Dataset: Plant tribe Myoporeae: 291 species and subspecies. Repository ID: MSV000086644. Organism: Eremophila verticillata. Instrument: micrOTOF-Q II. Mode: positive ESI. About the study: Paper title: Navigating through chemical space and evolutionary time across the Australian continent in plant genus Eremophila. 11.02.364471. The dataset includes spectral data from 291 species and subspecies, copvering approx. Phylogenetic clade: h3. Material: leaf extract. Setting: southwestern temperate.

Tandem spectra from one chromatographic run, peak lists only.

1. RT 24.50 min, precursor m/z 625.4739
mz,intensity
625.474,13
608.468,19
607.473,33
321.244,13
305.248,21
304.231,25
303.229,100
287.238,23
285.221,32
276.237,12
275.236,45
269.224,22
257.224,15
187.148,10
161.131,13
149.129,10
147.115,12
135.080,11

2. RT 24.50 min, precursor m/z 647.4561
mz,intensity
647.458,100
645.471,5
344.225,4
343.218,6
324.264,4
323.252,27
306.251,4
305.293,5
305.251,6
291.196,3
265.224,7
247.201,2
237.219,5
229.191,3
149.129,2

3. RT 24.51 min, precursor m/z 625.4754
mz,intensity
625.478,19
608.470,17
607.469,38
321.245,19
305.243,17
304.231,15
303.231,100
287.244,19
285.220,30
275.234,66
269.225,28
267.204,11
257.226,18
213.163,16
185.132,13
159.114,11
135.113,11
81.069,12

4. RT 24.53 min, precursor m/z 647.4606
mz,intensity
647.459,100
645.448,17
593.470,3
344.229,5
343.229,11
324.258,5
323.255,23
305.245,11
304.225,3
287.250,4
270.261,3
266.214,5
265.229,5
247.202,4
237.219,5
157.114,3
95.098,3

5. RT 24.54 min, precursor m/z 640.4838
mz,intensity
625.491,16
624.474,6
623.455,21
607.470,18
322.250,14
321.241,81
317.197,9
305.243,14
304.240,20
303.232,100
289.221,11
287.229,7
285.218,10
276.230,7
275.235,12
257.215,8
191.177,7
177.128,6

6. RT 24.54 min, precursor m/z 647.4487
mz,intensity
645.492,30
645.437,30
645.366,10
590.932,11
344.230,11
343.221,47
324.257,20
323.254,100
306.295,11
305.244,16
287.237,17
279.235,18
277.257,10
265.214,17
247.205,11
237.223,22
218.175,9
173.164,9

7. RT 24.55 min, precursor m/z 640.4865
mz,intensity
625.469,11
624.454,31
623.455,25
607.463,18
605.483,10
322.249,15
321.244,78
318.211,11
317.214,30
304.273,13
304.231,23
303.233,100
301.211,10
289.216,15
285.220,11
275.235,18
257.217,12
187.146,10

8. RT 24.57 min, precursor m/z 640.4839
mz,intensity
625.481,28
624.453,17
623.472,48
607.471,19
322.250,19
321.242,72
317.209,22
305.237,8
304.234,30
303.229,100
301.212,12
289.217,16
287.233,9
285.221,21
275.241,13
271.252,8
213.172,9
175.106,12

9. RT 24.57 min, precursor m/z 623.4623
mz,intensity
607.479,18
321.246,29
317.206,24
305.243,9
303.232,100
289.215,13
287.227,16
285.219,28
275.235,40
269.227,18
267.225,9
257.221,12
213.159,9
199.146,12
177.125,10
175.112,20
159.126,9
81.067,12

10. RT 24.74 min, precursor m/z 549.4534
mz,intensity
549.461,100
318.260,7
271.283,8
271.228,9
161.137,7
159.122,15
157.102,8
150.140,7
149.135,8
147.114,7
123.115,9
121.109,7
119.084,9
111.115,8
109.098,8
95.085,28
93.069,8
69.070,7

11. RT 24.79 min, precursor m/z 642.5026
mz,intensity
607.461,9
601.082,5
322.257,20
321.241,100
306.260,7
305.246,31
304.228,14
303.232,67
285.218,11
276.264,5
275.232,7
273.230,4
269.226,4
250.192,5
223.151,5
163.152,5
149.132,19
149.099,5

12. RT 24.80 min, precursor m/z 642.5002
mz,intensity
586.410,4
322.243,26
321.240,100
306.252,6
305.245,32
304.235,14
303.229,71
285.226,5
275.239,6
269.257,3
257.223,3
221.189,3
163.143,5
161.133,5
149.132,4
147.120,6
121.096,4
81.068,4
